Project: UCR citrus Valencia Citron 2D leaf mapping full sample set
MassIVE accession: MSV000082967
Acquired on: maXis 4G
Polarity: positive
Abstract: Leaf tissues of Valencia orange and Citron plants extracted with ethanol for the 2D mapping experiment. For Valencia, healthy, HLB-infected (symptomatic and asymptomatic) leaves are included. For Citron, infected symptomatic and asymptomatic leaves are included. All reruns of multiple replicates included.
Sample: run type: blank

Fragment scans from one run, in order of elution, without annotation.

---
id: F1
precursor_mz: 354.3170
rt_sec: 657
mz_values: [99.060, 131.087, 159.087, 277.097, 295.281, 313.274, 315.159, 331.301, 333.821, 354.315]
intensity_values: [19, 17, 13, 12, 16, 12, 17, 100, 12, 30]

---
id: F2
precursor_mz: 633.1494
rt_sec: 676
mz_values: [147.059, 207.034, 224.067, 299.060, 344.796, 447.378, 470.003, 630.330, 631.319, 633.150]
intensity_values: [8, 8, 11, 15, 9, 9, 8, 11, 11, 100]

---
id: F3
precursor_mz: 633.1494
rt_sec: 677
mz_values: [285.255, 298.082, 299.055, 355.063, 356.071, 372.091, 373.094, 374.108, 446.138, 633.151]
intensity_values: [2, 2, 4, 5, 4, 3, 4, 3, 3, 100]

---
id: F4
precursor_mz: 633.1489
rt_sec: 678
mz_values: [225.059, 301.057, 301.860, 347.874, 355.074, 371.100, 372.088, 373.091, 374.105, 633.152]
intensity_values: [4, 3, 3, 3, 4, 4, 4, 7, 3, 100]

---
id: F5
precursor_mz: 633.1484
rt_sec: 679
mz_values: [225.004, 226.060, 270.975, 284.801, 285.971, 292.931, 309.134, 373.856, 544.685, 633.147]
intensity_values: [14, 9, 11, 7, 7, 13, 7, 10, 7, 100]

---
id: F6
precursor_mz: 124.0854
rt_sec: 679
mz_values: [100.935, 115.965, 124.086]
intensity_values: [2, 4, 100]

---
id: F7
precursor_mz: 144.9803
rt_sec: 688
mz_values: [121.965, 122.970, 123.963, 131.960, 144.980]
intensity_values: [100, 3, 7, 17, 29]

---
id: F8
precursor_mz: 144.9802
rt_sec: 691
mz_values: [98.949, 121.930, 121.964, 122.964, 123.960, 131.960, 144.980]
intensity_values: [2, 3, 100, 4, 5, 16, 44]

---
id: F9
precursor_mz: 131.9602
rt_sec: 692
mz_values: [84.049, 100.014, 103.957, 114.955, 121.966]
intensity_values: [14, 15, 12, 5, 100]

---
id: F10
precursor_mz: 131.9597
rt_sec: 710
mz_values: [99.509, 108.515, 121.965, 124.114, 131.963]
intensity_values: [12, 26, 100, 5, 26]

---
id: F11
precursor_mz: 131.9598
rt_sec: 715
mz_values: [119.940, 121.964]
intensity_values: [10, 100]

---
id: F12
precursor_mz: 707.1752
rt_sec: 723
mz_values: [140.069, 215.059, 272.837, 285.012, 299.063, 360.008, 465.170, 645.019, 704.497, 707.170]
intensity_values: [5, 6, 5, 8, 6, 5, 5, 6, 6, 100]

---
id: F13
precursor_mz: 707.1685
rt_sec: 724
mz_values: [225.036, 281.054, 297.078, 356.062, 357.070, 375.092, 448.115, 673.631, 704.204, 707.171]
intensity_values: [4, 2, 3, 3, 3, 2, 2, 3, 2, 100]

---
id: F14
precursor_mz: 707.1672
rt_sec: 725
mz_values: [215.996, 217.051, 283.031, 364.022, 371.095, 372.127, 509.834, 523.672, 672.885, 707.165]
intensity_values: [13, 6, 7, 6, 9, 7, 6, 6, 6, 100]

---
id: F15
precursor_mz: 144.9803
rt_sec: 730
mz_values: [121.964, 123.964, 131.961, 133.955, 144.980]
intensity_values: [100, 6, 19, 2, 42]

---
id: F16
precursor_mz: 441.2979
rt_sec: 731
mz_values: [101.059, 102.012, 181.037, 311.144, 352.902, 353.835, 355.962, 439.336, 441.304]
intensity_values: [11, 9, 5, 5, 11, 8, 9, 8, 100]

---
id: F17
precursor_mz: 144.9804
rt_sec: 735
mz_values: [121.965, 123.962, 131.959, 144.980]
intensity_values: [100, 3, 19, 46]

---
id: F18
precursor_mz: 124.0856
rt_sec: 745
mz_values: [83.060, 115.962, 116.971, 124.085]
intensity_values: [2, 1, 1, 100]

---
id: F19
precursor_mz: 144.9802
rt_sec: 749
mz_values: [121.964, 123.963, 131.961, 144.981]
intensity_values: [100, 9, 18, 30]

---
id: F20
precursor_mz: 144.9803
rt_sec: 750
mz_values: [121.964, 123.961, 131.961, 144.981]
intensity_values: [100, 5, 16, 43]

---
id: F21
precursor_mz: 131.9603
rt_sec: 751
mz_values: [89.052, 97.009, 111.019, 120.009, 121.965, 123.962, 131.962]
intensity_values: [8, 8, 12, 10, 100, 12, 37]

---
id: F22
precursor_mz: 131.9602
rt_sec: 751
mz_values: [121.966, 122.970]
intensity_values: [100, 5]

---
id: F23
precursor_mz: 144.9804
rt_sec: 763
mz_values: [121.964, 123.964, 131.961, 144.980]
intensity_values: [100, 6, 16, 31]

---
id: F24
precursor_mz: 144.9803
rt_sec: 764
mz_values: [121.964, 123.964, 131.960, 144.981]
intensity_values: [100, 6, 26, 35]

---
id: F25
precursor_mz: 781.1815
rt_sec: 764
mz_values: [225.037, 282.056, 285.012, 301.055, 356.067, 373.103, 374.100, 429.089, 447.116, 781.185]
intensity_values: [6, 6, 5, 5, 9, 7, 5, 6, 6, 100]

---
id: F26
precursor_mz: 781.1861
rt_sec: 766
mz_values: [217.958, 251.968, 266.992, 330.182, 372.104, 382.919, 477.849, 604.038, 779.530, 781.191]
intensity_values: [12, 15, 24, 12, 15, 12, 15, 12, 12, 100]

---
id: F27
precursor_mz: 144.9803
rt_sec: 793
mz_values: [121.964, 122.969, 123.965, 131.960, 144.981]
intensity_values: [100, 2, 6, 18, 32]

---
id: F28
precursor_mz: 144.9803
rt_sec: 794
mz_values: [121.964, 122.965, 123.961, 131.959, 144.980]
intensity_values: [100, 2, 2, 24, 44]

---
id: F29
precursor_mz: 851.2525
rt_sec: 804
mz_values: [223.062, 225.048, 281.054, 285.008, 299.061, 300.068, 355.066, 359.031, 371.099, 446.119]
intensity_values: [27, 32, 26, 45, 67, 31, 87, 39, 100, 23]

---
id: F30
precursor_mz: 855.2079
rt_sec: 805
mz_values: [224.061, 227.039, 285.009, 299.060, 300.060, 355.074, 371.101, 446.125, 447.111, 855.202]
intensity_values: [8, 8, 11, 9, 15, 26, 27, 8, 11, 100]

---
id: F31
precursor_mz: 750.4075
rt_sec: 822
mz_values: [693.354, 694.361, 695.336, 709.289, 709.380, 710.389, 711.375, 712.381, 713.393, 750.412]
intensity_values: [15, 8, 6, 7, 100, 42, 50, 20, 7, 6]

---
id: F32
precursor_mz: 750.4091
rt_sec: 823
mz_values: [387.211, 473.162, 693.349, 694.351, 695.347, 709.382, 709.448, 710.386, 711.374, 712.384]
intensity_values: [9, 5, 15, 14, 9, 100, 7, 40, 28, 20]

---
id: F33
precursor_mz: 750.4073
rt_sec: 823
mz_values: [131.085, 299.020, 331.145, 387.205, 487.187, 693.353, 709.380, 710.387, 711.378, 712.381]
intensity_values: [3, 3, 4, 4, 3, 8, 100, 44, 38, 19]

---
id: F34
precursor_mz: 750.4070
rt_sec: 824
mz_values: [219.092, 387.205, 693.348, 694.333, 709.238, 709.379, 710.383, 711.379, 712.380, 750.406]
intensity_values: [4, 3, 12, 3, 3, 100, 46, 38, 17, 3]

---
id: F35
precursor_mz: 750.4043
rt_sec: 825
mz_values: [315.055, 331.144, 693.348, 694.353, 695.347, 709.380, 710.382, 711.379, 712.380, 713.386]
intensity_values: [3, 4, 6, 6, 5, 100, 39, 57, 17, 4]

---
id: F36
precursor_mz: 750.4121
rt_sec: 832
mz_values: [251.080, 299.025, 331.146, 333.072, 693.349, 694.355, 709.376, 710.384, 711.374, 712.380]
intensity_values: [11, 8, 9, 8, 20, 18, 100, 44, 38, 19]

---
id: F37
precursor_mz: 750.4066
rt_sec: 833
mz_values: [219.090, 331.136, 335.064, 399.199, 485.303, 709.376, 709.474, 710.388, 711.381, 712.376]
intensity_values: [10, 10, 13, 12, 10, 100, 9, 34, 35, 20]

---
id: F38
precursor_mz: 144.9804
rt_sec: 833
mz_values: [121.964, 123.961, 131.960, 144.980]
intensity_values: [100, 4, 24, 26]

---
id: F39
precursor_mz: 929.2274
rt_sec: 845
mz_values: [285.012, 299.061, 355.071, 356.071, 371.103, 372.101, 373.104, 430.088, 447.113, 929.229]
intensity_values: [16, 20, 21, 16, 32, 29, 14, 14, 14, 100]

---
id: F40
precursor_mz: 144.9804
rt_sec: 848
mz_values: [121.965, 123.964, 131.961, 144.981]
intensity_values: [100, 5, 18, 34]

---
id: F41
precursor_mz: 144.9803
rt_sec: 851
mz_values: [121.964, 122.969, 123.962, 131.959, 144.980]
intensity_values: [100, 2, 4, 15, 43]

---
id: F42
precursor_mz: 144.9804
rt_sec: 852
mz_values: [121.964, 123.963, 131.960, 144.980]
intensity_values: [100, 3, 23, 39]

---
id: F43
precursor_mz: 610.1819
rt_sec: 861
mz_values: [149.045, 221.081, 239.090, 281.050, 285.004, 299.063, 355.066, 356.071, 357.067, 610.178]
intensity_values: [25, 17, 38, 15, 24, 50, 100, 55, 25, 59]

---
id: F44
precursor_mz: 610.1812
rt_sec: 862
mz_values: [167.050, 215.994, 248.976, 285.002, 299.060, 355.065, 356.067, 415.027, 418.027, 610.186]
intensity_values: [22, 23, 23, 25, 53, 62, 36, 24, 19, 100]

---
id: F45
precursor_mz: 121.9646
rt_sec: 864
mz_values: [95.059, 121.965]
intensity_values: [1, 100]

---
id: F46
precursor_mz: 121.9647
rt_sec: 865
mz_values: [108.944, 121.964]
intensity_values: [2, 100]

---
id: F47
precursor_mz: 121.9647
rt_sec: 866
mz_values: [121.926, 121.964, 122.069, 122.103]
intensity_values: [1, 100, 2, 2]

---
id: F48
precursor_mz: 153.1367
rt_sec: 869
mz_values: [96.042, 135.071, 137.092, 153.138]
intensity_values: [7, 7, 7, 100]

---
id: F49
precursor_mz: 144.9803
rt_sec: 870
mz_values: [121.964, 123.963, 131.960, 133.960, 144.980]
intensity_values: [100, 5, 20, 2, 29]

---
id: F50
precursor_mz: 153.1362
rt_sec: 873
mz_values: [111.040, 112.083, 153.137]
intensity_values: [9, 4, 100]

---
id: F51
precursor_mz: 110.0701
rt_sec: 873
mz_values: [80.939, 88.002, 97.006, 100.947, 110.071]
intensity_values: [7, 11, 20, 6, 100]

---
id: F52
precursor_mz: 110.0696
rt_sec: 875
mz_values: [88.002, 110.069]
intensity_values: [16, 100]

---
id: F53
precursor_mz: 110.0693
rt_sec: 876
mz_values: [88.005, 93.041, 97.009, 100.948, 110.070]
intensity_values: [9, 8, 7, 5, 100]

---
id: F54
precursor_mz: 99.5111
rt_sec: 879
mz_values: [74.933, 79.000, 79.997, 83.997, 88.003, 89.000, 97.008, 98.005]
intensity_values: [5, 10, 4, 4, 48, 21, 100, 38]

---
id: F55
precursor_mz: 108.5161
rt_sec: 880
mz_values: [87.003, 88.000, 89.006, 95.002, 96.010, 97.006, 98.011, 101.013, 102.018, 106.013]
intensity_values: [13, 6, 8, 7, 14, 6, 100, 8, 7, 9]

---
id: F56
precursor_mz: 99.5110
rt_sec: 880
mz_values: [78.999, 79.994, 84.951, 88.003, 88.030, 89.002, 97.008, 98.006]
intensity_values: [8, 4, 3, 70, 3, 17, 100, 26]

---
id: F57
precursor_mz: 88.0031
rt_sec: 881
mz_values: [76.933, 77.996, 79.996, 85.006, 88.004]
intensity_values: [30, 48, 32, 36, 100]

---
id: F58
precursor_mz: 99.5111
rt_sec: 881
mz_values: [78.996, 79.995, 84.995, 88.003, 89.000, 90.001, 93.000, 96.009, 97.008, 98.004]
intensity_values: [11, 4, 5, 38, 15, 3, 7, 5, 100, 30]

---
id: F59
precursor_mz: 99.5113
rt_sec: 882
mz_values: [78.000, 79.000, 87.002, 88.004, 89.000, 90.945, 94.033, 96.007, 97.009, 98.006]
intensity_values: [18, 7, 61, 34, 32, 5, 7, 20, 100, 24]

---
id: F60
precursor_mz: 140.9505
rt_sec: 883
mz_values: [90.946, 97.963, 98.975, 113.965, 116.984, 117.936, 118.033, 118.938, 128.951, 140.949]
intensity_values: [9, 7, 19, 9, 15, 9, 7, 12, 7, 100]
